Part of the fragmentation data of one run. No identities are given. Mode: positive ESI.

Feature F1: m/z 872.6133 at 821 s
872.6149,49
870.6100,41
815.5684,23
324.1154,23
323.1131,100
305.1026,80
287.0914,47
277.1067,36
259.0958,43
221.0784,23

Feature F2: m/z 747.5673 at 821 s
747.5737,100
745.5539,60
744.0466,36
743.6099,33
710.3955,33
709.3786,78
687.7391,28
572.5010,29
488.3776,32
470.3210,47

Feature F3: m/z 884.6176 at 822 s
884.6233,100
825.6042,10
824.5987,18
772.4963,7
712.4739,8
375.1642,8
374.1605,22
328.1539,5
284.1652,5
122.0972,6

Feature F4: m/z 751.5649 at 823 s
751.5708,100
749.5062,12
712.3893,9
711.3798,8
710.3828,12
709.3827,18
488.3879,8
470.3758,8
469.3116,15
236.1507,11

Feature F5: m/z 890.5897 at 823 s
888.5729,73
887.5686,100
887.4836,6
886.6315,25
609.2667,7
593.2725,10
337.1335,5
319.1330,7
128.1070,7
122.0971,8

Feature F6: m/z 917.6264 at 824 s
917.6317,100
915.6788,14
915.6008,13
914.6637,16
644.2426,13
563.2385,11
551.2643,10
150.1285,12
147.1218,11
146.1178,35

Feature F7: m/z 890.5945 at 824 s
890.5958,23
888.5716,77
887.6442,35
887.5736,100
886.6459,31
609.2573,9
593.2820,9
291.1211,8
122.0944,15
118.1242,9

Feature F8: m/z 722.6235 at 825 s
722.6329,89
720.5772,10
720.5198,9
719.6392,7
719.4926,8
474.3851,11
461.4091,16
460.4001,100
458.3768,8
380.3149,7

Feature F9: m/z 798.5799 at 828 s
798.5860,100
796.5947,7
796.5422,6
795.5816,5
794.6514,6
794.5357,5
687.4672,12
686.4557,17
574.3398,9
417.2331,6

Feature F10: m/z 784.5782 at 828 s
784.5782,12
729.5316,23
617.4053,15
595.4231,10
297.0969,38
280.0887,14
279.0855,100
269.0970,10
251.0878,16
233.0793,28

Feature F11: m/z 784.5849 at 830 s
729.5287,27
353.1551,19
297.0963,60
280.0905,24
279.0860,100
261.0720,22
251.0905,33
233.0804,28
207.0989,20
189.0920,21

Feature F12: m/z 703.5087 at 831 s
703.5136,100
593.3928,3
592.3906,10
591.3879,29
480.2629,3
479.2620,11
461.2484,3
367.1377,2
165.0958,1
164.0941,6

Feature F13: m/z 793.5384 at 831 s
793.5428,100
791.5671,8
790.5612,19
789.5444,12
686.4623,5
538.3054,6
537.3015,10
511.2881,8
279.0867,7
251.0932,4

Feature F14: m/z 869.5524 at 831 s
869.5595,57
867.5727,8
827.4807,7
595.2823,14
594.2773,20
593.2734,100
592.2653,37
534.2601,10
533.2513,26
430.2859,12

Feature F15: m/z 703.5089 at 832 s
703.5125,100
593.3873,2
592.3914,9
591.3859,28
480.2654,3
479.2609,9
462.2458,2
461.2477,2
367.1371,2
164.0934,4

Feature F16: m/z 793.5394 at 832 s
793.5428,100
791.5739,5
790.5635,4
789.5483,5
686.4631,9
538.3074,5
537.3008,16
512.2897,5
511.2876,13
181.0506,5

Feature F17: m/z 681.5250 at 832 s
327.1413,55
309.1310,35
254.0728,29
253.0691,100
236.0654,21
235.0611,24
207.0648,61
181.0840,20
181.0490,47
163.0759,26

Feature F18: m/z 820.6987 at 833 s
820.7049,100
818.6600,17
816.5787,18
558.4732,24
540.4611,12
537.2988,22
498.3702,15
480.3589,13
279.0905,12
146.1182,48

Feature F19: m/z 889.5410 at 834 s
889.5486,100
886.6500,23
612.2490,19
611.2479,40
594.2481,40
593.2394,98
551.2263,17
550.2249,16
534.2242,20
533.2177,44

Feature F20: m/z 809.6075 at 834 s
809.6084,20
536.2739,30
535.2709,100
534.2620,36
130.1603,5

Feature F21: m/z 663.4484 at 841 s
663.4521,92
661.4500,10
607.3907,20
552.3367,10
551.3262,25
496.2713,44
495.2670,100
440.2025,26
439.2029,71
383.1449,19

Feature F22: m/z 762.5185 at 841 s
664.4587,39
663.4532,100
608.3934,12
607.3877,15
552.3301,20
551.3270,45
496.2684,27
495.2660,64
439.2066,22
100.0741,10

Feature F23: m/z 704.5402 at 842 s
704.5431,100
591.3856,20
495.2656,17
462.2816,19
350.1630,15
322.1642,28
304.1572,18
286.1436,35
276.1588,16
245.1184,16

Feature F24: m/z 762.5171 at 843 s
762.5159,13
664.4550,66
663.4520,100
607.3926,14
552.3338,18
551.3298,38
496.2681,17
495.2649,67
439.2044,21
100.0739,16

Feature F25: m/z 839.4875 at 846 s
839.4986,100
837.5476,6
837.4814,12
583.2529,39
329.0407,6
177.1392,6
176.1440,18
175.1217,34
174.1260,11
173.0783,13

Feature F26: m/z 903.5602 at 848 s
903.5598,100
901.5692,26
839.4955,16
626.2693,19
625.2654,32
624.2841,14
608.2570,16
607.2538,33
592.2547,15
591.2586,22

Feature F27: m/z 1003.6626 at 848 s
1003.6673,100
1001.7073,50
1000.7078,49
999.6898,16
945.6332,12
944.6430,21
943.6494,16
378.1226,11
377.1252,26
359.1210,11

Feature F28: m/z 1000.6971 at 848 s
1000.7028,100
998.6945,29
997.7029,28
945.6743,13
944.6523,14
591.2488,15
396.1480,16
395.1376,15
377.1232,40
303.1194,13

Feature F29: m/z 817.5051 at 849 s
817.5102,100
815.5655,10
814.5825,10
592.4995,22
591.4932,75
536.2656,16
535.2690,24
534.2696,12
354.2693,9
353.2661,28

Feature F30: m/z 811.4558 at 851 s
811.4606,100
591.4935,6
589.4872,6
584.2592,6
583.2507,26
555.2189,26
535.2690,16
353.2673,7
313.2746,20
146.1174,20

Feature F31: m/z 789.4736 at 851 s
789.4796,100
786.5969,6
564.4678,17
563.4642,49
524.4754,6
353.2596,14
341.0530,6
325.2347,18
285.2471,10
128.1057,7

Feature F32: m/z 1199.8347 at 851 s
1199.8523,16
1196.8688,5
687.4243,8
686.4350,13
685.4318,22
664.4539,7
663.4461,6
539.3955,18
538.3983,49
537.3932,100

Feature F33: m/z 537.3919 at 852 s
537.3923,100
314.2772,4
313.2707,8
285.2439,6
239.2358,6
190.9986,5
166.0914,6
132.9933,13
123.1148,5
109.0282,7

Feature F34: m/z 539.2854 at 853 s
539.2903,66
537.3933,100
369.2076,10
313.2758,36
285.2402,21
239.2363,30
191.0034,17
166.0887,12
132.9950,11
111.0406,15

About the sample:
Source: Cyanobacteria
MS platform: maXis
Preparation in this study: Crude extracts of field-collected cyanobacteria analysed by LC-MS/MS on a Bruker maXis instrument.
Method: maXis LC-MS/MS
Material: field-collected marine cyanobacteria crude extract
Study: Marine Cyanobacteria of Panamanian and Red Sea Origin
